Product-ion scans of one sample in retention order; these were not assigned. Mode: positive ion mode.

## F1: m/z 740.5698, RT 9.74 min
m/z 369.352 100 | 495.441 51 | 467.408 25 | 523.465 19 | 481.429 17 | 694.569 10 | 723.536 9 | 691.622 7 | 169.051 5 | 509.470 4

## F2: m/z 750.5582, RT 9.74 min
m/z 750.562 100 | 733.612 26 | 370.357 25 | 677.551 20 | 88.113 17 | 371.358 15 | 369.352 13 | 673.588 11 | 715.660 5 | 621.499 5

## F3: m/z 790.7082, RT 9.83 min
m/z 790.700 100 | 102.128 35 | 184.074 5 | 520.510 4 | 551.501 4 | 519.435 4 | 714.652 3 | 517.424 3 | 523.469 3 | 773.744 3

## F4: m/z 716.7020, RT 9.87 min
m/z 369.352 100 | 699.593 11 | 699.554 10 | 259.237 7 | 147.119 5 | 257.221 5 | 59.064 5 | 711.575 4 | 135.118 4 | 203.177 3

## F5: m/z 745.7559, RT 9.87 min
m/z 745.755 100 | 709.554 39 | 88.113 22 | 341.218 6 | 370.363 4 | 461.357 3 | 667.504 3 | 59.068 3 | 184.075 3 | 709.528 2

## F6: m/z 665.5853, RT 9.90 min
m/z 369.352 100 | 665.585 49 | 648.657 29 | 367.341 11 | 279.235 11 | 219.203 8 | 385.362 6 | 648.687 5 | 229.192 4 | 161.129 4

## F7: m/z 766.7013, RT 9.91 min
m/z 766.695 100 | 493.424 18 | 102.128 18 | 521.455 14 | 467.410 12 | 495.443 11 | 523.469 9 | 551.507 9 | 551.487 5 | 577.519 5

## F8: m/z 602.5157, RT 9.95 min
m/z 602.516 100 | 88.113 54 | 369.358 8 | 455.360 5 | 584.570 3

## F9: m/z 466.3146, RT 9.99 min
m/z 88.114 100 | 466.318 86 | 449.399 18 | 74.097 2

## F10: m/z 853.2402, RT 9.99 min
m/z 853.229 100 | 548.768 39 | 612.887 27 | 549.780 23 | 613.887 16 | 849.702 14 | 547.763 11 | 611.875 5 | 849.674 5 | 612.866 4

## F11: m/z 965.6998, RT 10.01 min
m/z 965.693 100 | 88.113 17 | 926.719 5 | 89.115 2 | 948.795 1 | 429.373 1 | 661.413 1 | 903.787 1

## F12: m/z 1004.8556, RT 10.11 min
m/z 1004.855 100 | 102.128 20 | 623.488 1 | 647.504 1 | 648.502 1 | 1001.439 1

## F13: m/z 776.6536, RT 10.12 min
m/z 369.352 100 | 776.654 55 | 671.575 31 | 741.745 7 | 367.336 6 | 303.234 6 | 175.148 4 | 243.210 3 | 287.270 3 | 758.758 3

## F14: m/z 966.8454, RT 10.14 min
m/z 966.844 100 | 88.113 14 | 430.374 1 | 710.437 1

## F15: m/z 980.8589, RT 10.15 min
m/z 980.857 100 | 963.728 33 | 102.129 13 | 655.492 3 | 291.233 3 | 945.807 1 | 347.257 1 | 88.114 1

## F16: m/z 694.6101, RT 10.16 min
m/z 694.613 100 | 677.582 39 | 579.532 35 | 457.370 14 | 417.341 8 | 191.177 6 | 485.400 6 | 153.093 6 | 219.139 6 | 677.680 5

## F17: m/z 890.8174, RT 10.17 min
m/z 890.809 100 | 88.113 16 | 577.518 7 | 575.504 4 | 873.743 3 | 603.543 2 | 587.507 1 | 586.588 1 | 855.729 1 | 603.513 1

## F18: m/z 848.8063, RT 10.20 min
m/z 575.495 100 | 577.508 83 | 550.490 79 | 551.493 78 | 574.491 71 | 576.506 67 | 549.482 55 | 603.525 38 | 548.476 33 | 831.731 28

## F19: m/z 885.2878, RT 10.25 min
m/z 885.289 100 | 580.827 34 | 581.836 21 | 612.883 21 | 563.504 18 | 613.890 10 | 564.506 8 | 575.502 5 | 866.833 5 | 625.517 5

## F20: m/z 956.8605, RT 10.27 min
m/z 956.856 100 | 102.129 29 | 939.761 10 | 652.602 1 | 291.232 1 | 631.528 1 | 953.784 1 | 655.496 1

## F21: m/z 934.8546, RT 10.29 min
m/z 630.618 100 | 934.854 19 | 916.845 19 | 264.269 12 | 612.607 9 | 589.517 5 | 613.524 3 | 917.751 2 | 282.277 2 | 647.504 1

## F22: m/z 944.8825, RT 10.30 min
m/z 88.114 100 | 102.129 69 | 89.118 22 | 664.446 9 | 662.433 8 | 599.504 5 | 661.420 5

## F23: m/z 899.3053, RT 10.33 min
m/z 601.518 100 | 599.503 70 | 602.522 53 | 882.760 45 | 575.502 44 | 600.506 40 | 625.519 39 | 881.760 35 | 577.519 29 | 626.521 23

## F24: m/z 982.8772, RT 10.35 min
m/z 982.871 100 | 102.129 23 | 965.727 6 | 965.774 1 | 947.841 1 | 88.113 1 | 645.604 1 | 979.677 1 | 60.082 1 | 656.499 1

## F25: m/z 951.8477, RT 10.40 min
m/z 934.790 100 | 652.536 91 | 602.522 50 | 651.533 41 | 604.536 40 | 654.551 40 | 601.517 30 | 603.533 22 | 653.547 18 | 916.777 7

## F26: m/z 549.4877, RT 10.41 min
m/z 549.490 100 | 532.415 12 | 420.353 11 | 476.422 11 | 317.107 3 | 149.058 3 | 475.421 3 | 489.241 2 | 420.382 2 | 102.124 2

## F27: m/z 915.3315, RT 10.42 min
m/z 915.331 100 | 611.879 65 | 610.872 62 | 612.885 44 | 613.891 18 | 609.866 7 | 614.891 3 | 912.394 2

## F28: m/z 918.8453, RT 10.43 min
m/z 613.890 100 | 614.895 33 | 612.885 11 | 918.849 8 | 88.113 3 | 615.898 2 | 611.895 2

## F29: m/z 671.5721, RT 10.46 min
m/z 671.576 100 | 369.349 16 | 367.334 4 | 243.204 3 | 135.112 3 | 145.106 2 | 395.297 2 | 163.145 2 | 383.295 1 | 369.277 1

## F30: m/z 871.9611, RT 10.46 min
m/z 551.499 100 | 784.583 99 | 537.492 54 | 184.077 50 | 784.624 45 | 783.582 45 | 575.497 39 | 577.532 29 | 599.525 20 | 854.725 12

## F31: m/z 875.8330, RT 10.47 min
m/z 602.523 100 | 576.507 90 | 578.521 81 | 601.519 70 | 575.504 68 | 577.519 64 | 858.764 38 | 604.537 12 | 872.978 8 | 840.753 7

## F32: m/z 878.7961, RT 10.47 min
m/z 878.797 100 | 578.515 16 | 579.520 15 | 604.526 13 | 577.510 12 | 603.522 10 | 580.529 9 | 605.529 9 | 581.531 5 | 576.507 5

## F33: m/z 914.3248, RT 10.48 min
m/z 914.323 100 | 610.872 55 | 609.866 50 | 611.878 44 | 612.885 25 | 613.891 12 | 608.860 6 | 614.893 2 | 911.391 1 | 895.868 1

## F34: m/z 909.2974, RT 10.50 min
m/z 909.291 100 | 606.844 15 | 604.837 14 | 605.839 14 | 608.862 13 | 607.852 13 | 601.516 13 | 603.530 12 | 609.864 11 | 610.877 7

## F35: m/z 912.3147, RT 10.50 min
m/z 912.312 100 | 608.860 24 | 609.865 23 | 607.853 20 | 610.870 16 | 611.879 11 | 612.884 7 | 591.533 3 | 613.890 3 | 606.845 2

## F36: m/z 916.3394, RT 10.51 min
m/z 916.335 100 | 611.877 71 | 612.884 66 | 613.889 27 | 610.871 8 | 614.891 3 | 913.390 2

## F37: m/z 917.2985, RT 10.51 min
m/z 612.883 100 | 613.891 71 | 611.878 16 | 614.894 10 | 914.393 2 | 610.900 2

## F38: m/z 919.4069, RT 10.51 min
m/z 614.894 100 | 613.890 65 | 615.898 8 | 612.886 6 | 916.399 2

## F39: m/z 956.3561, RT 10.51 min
m/z 956.355 100 | 614.894 26 | 613.884 12 | 939.750 8 | 938.879 6 | 59.063 5 | 612.888 5 | 920.853 3 | 920.885 3 | 633.623 3

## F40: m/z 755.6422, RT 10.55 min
m/z 755.638 100 | 59.064 16 | 369.356 11 | 383.382 6 | 482.430 5 | 695.586 5 | 88.114 2 | 370.339 2 | 365.145 2 | 658.507 2

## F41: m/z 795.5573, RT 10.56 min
m/z 795.559 100 | 367.194 44 | 369.354 15 | 367.162 3 | 184.076 3 | 550.514 3 | 700.272 2 | 550.471 2 | 538.480 2 | 446.981 2

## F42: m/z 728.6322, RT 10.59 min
m/z 383.368 100 | 728.633 43 | 369.349 31 | 243.207 7 | 215.179 6 | 313.293 6 | 161.131 5 | 273.253 5 | 287.277 5 | 257.224 4

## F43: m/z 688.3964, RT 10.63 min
m/z 369.351 100

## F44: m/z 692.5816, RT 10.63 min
m/z 370.355 100 | 371.359 70 | 369.352 49 | 675.595 3 | 161.133 3 | 147.117 3 | 244.215 2 | 135.117 2 | 162.136 2 | 243.210 2

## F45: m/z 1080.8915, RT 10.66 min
m/z 391.283 100 | 369.350 14 | 690.611 11 | 149.023 9 | 279.160 6 | 408.311 4 | 261.148 3 | 167.034 3 | 184.073 2 | 113.133 1

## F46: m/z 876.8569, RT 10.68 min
m/z 577.517 100 | 603.533 88 | 575.503 36 | 579.533 34 | 859.774 7 | 873.985 3 | 265.253 3 | 605.548 3 | 313.274 2 | 339.290 1

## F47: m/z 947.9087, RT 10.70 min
m/z 88.113 100 | 643.937 37 | 644.941 31 | 612.883 19 | 611.879 18 | 645.947 11 | 642.925 10 | 89.116 10 | 613.892 9 | 610.868 5

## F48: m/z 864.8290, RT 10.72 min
m/z 565.517 100 | 591.532 90 | 577.517 82 | 563.500 34 | 605.548 26 | 579.531 8 | 551.503 6 | 537.485 3 | 593.549 3 | 847.769 3

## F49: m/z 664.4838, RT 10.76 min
m/z 369.352 100 | 647.536 95 | 647.667 93 | 608.394 79 | 647.557 75 | 629.542 25 | 496.285 22 | 495.259 22 | 629.527 17 | 577.413 14

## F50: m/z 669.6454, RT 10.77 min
m/z 371.359 100 | 370.354 81 | 372.361 47 | 369.352 24 | 147.116 2 | 162.135 2 | 148.121 2 | 161.131 2 | 149.128 2 | 261.253 2

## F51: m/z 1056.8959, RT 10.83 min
m/z 391.283 100 | 1056.889 32 | 149.023 10 | 279.159 6 | 408.312 5 | 369.354 5 | 666.620 4 | 167.034 3 | 261.150 3 | 883.765 1

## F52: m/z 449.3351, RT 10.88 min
m/z 59.063 100 | 102.128 33 | 414.338 20 | 301.112 17 | 59.074 13 | 259.082 12 | 88.115 7

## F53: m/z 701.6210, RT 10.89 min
m/z 701.618 100 | 397.386 16 | 619.518 11 | 369.355 7 | 383.367 5 | 397.317 3 | 385.305 2 | 315.230 2 | 175.146 2 | 305.242 2

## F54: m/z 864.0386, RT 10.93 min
m/z 564.541 100 | 563.534 38 | 590.560 37 | 846.867 29 | 565.556 17 | 846.772 14 | 604.544 14 | 846.812 13 | 566.569 12 | 578.527 11

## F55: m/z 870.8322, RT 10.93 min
m/z 870.827 100 | 582.543 44 | 581.539 35 | 583.546 31 | 580.533 15 | 579.540 3 | 868.031 1 | 580.679 1

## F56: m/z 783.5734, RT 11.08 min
m/z 783.576 100 | 369.352 21 | 723.560 16 | 184.073 9 | 741.567 7 | 355.215 3 | 527.529 2 | 185.077 2 | 295.195 1 | 538.486 1

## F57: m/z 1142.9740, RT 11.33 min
m/z 429.373 100 | 445.369 57 | 1142.967 47 | 1125.945 24 | 1107.938 9 | 369.354 5 | 739.597 2 | 1125.004 2 | 427.360 2 | 462.392 2

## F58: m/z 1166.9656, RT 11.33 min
m/z 429.373 100 | 445.367 33 | 1166.970 25 | 1149.940 18 | 1131.935 5 | 763.588 4 | 369.352 4 | 165.092 1 | 781.599 1 | 427.357 1

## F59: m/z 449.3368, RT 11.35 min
m/z 59.063 100 | 449.337 76 | 368.338 13 | 432.354 4

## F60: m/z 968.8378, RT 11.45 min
m/z 968.852 100 | 369.350 96 | 647.571 30 | 367.333 28 | 695.623 14 | 951.895 10 | 647.647 10 | 647.622 9 | 623.623 8 | 951.854 8

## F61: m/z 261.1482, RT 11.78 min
m/z 98.976 100 | 99.978 33 | 141.039 24 | 140.003 23 | 158.994 23 | 201.028 22 | 201.058 20 | 160.034 18 | 160.006 15 | 159.032 15

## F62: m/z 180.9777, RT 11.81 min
m/z 98.976 100 | 121.122 86 | 61.069 53 | 139.965 51 | 180.975 42 | 163.100 37 | 64.930 31 | 139.928 27 | 122.978 26 | 121.963 26

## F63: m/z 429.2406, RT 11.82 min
m/z 165.090 100 | 429.241 64 | 205.122 24 | 163.111 19 | 191.107 14 | 219.139 12 | 177.093 11 | 383.331 11 | 401.343 11 | 247.169 9

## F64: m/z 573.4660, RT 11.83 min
m/z 59.064 100 | 538.486 70 | 440.381 30 | 183.193 24 | 88.118 10 | 356.294 7 | 182.194 5

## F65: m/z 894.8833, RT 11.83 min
m/z 621.615 100 | 894.886 43 | 593.586 34 | 877.871 14 | 551.503 11 | 579.531 9 | 877.839 7 | 859.715 5 | 829.641 5 | 859.751 2

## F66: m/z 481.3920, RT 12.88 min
m/z 481.397 100 | 88.113 81 | 89.116 43 | 257.001 33 | 420.969 32 | 275.011 24 | 379.017 13 | 338.965 12 | 464.388 12 | 413.264 12

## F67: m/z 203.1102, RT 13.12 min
m/z 101.009 100 | 82.999 65 | 143.056 61 | 161.066 30 | 203.108 23 | 119.018 23 | 143.018 16 | 101.951 16 | 186.110 11 | 161.097 11

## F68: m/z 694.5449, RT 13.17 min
m/z 579.534 100 | 694.539 24 | 677.580 3 | 614.483 2 | 407.263 2 | 253.255 1 | 677.502 1

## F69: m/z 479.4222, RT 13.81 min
m/z 88.113 100 | 89.116 22

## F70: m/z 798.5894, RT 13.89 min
m/z 391.284 100 | 149.023 20 | 798.589 15 | 279.159 9 | 167.033 7 | 261.147 4 | 408.310 4 | 113.134 2

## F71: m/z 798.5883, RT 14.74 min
m/z 391.285 100 | 798.585 21 | 149.023 20 | 279.159 9 | 167.033 5 | 261.148 3 | 408.310 3 | 113.133 2

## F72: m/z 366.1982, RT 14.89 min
m/z 279.093 100 | 88.113 53 | 366.199 14 | 201.046 10 | 349.293 6 | 331.263 4 | 295.224 3 | 277.218 2 | 331.199 2 | 349.255 2

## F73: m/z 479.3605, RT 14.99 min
m/z 88.113 100 | 89.116 22

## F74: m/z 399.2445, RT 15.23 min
m/z 338.967 100 | 256.964 43 | 381.316 39 | 356.980 19 | 339.152 16 | 382.367 15 | 274.976 9 | 173.096 9 | 299.163 8 | 296.296 6

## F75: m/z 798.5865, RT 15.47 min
m/z 391.284 100 | 149.023 20 | 798.593 18 | 279.160 9 | 167.033 7 | 408.309 4 | 261.148 4 | 113.133 2 | 738.393 1

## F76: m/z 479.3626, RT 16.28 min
m/z 88.113 100 | 89.116 23

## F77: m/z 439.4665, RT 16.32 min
m/z 88.113 100 | 439.461 51 | 214.955 21 | 102.128 17 | 318.983 15 | 352.109 15 | 352.362 12 | 256.967 9 | 422.352 9 | 398.300 7

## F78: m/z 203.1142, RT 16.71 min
m/z 101.008 100 | 82.999 63 | 143.055 45 | 161.065 31 | 203.112 30 | 101.949 20 | 119.019 19 | 143.020 17 | 186.116 8 | 142.975 7

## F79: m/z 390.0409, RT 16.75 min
m/z 355.286 100 | 373.311 57 | 88.113 26 | 303.970 26 | 294.908 24 | 276.897 21 | 355.243 20 | 263.241 19 | 102.128 17 | 373.254 16

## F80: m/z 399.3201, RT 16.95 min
m/z 399.325 100 | 338.967 45 | 381.314 22 | 256.965 16 | 356.980 8 | 339.151 8 | 299.163 6 | 173.096 4 | 199.074 4 | 296.295 4

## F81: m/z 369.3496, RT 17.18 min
m/z 266.980 100 | 369.351 88 | 164.954 21 | 182.964 10 | 192.962 9 | 327.077 5 | 334.281 4 | 221.006 4 | 309.056 4 | 161.133 4

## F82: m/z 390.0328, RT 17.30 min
m/z 355.286 100 | 373.314 65 | 355.245 45 | 88.113 43 | 181.016 37 | 102.130 33 | 355.067 31 | 263.238 30 | 276.899 21 | 346.029 20

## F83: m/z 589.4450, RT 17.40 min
m/z 59.063 100 | 413.265 32 | 529.207 27 | 413.275 12 | 88.111 8 | 529.153 7

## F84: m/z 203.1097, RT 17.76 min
m/z 101.009 100 | 82.999 65 | 143.055 58 | 161.066 30 | 119.020 23 | 143.019 21 | 203.113 18 | 161.030 10 | 161.968 7 | 111.004 7

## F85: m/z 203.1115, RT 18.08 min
m/z 101.009 100 | 82.999 77 | 143.055 60 | 143.019 56 | 161.067 41 | 203.109 30 | 119.018 25 | 111.007 15 | 161.027 11 | 168.098 11

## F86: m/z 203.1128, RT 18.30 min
m/z 101.009 100 | 82.999 55 | 143.055 40 | 161.065 25 | 143.018 25 | 119.021 23 | 203.115 12 | 161.033 11 | 111.004 7 | 125.026 7

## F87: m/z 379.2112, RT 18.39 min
m/z 214.954 100 | 256.965 26 | 232.963 22 | 258.958 22 | 149.024 20 | 172.943 16 | 275.009 11 | 274.975 10 | 276.972 9 | 257.001 9

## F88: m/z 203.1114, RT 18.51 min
m/z 101.009 100 | 82.999 58 | 143.055 46 | 161.067 28 | 143.018 24 | 119.019 24 | 203.111 13 | 161.032 13 | 185.087 6 | 188.134 6

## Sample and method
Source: Rattus norvegicus
Run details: time: 52 weeks of diet; material: plasma; method: reversed phase LC-QTOF; treatment: ad libitum feeding; feeding state: Fast; genotype: low capacity runner
Dataset: Metabolomics Workbench ST000758 - GNPS - Effects of caloric restriction in HCR/LCR rats
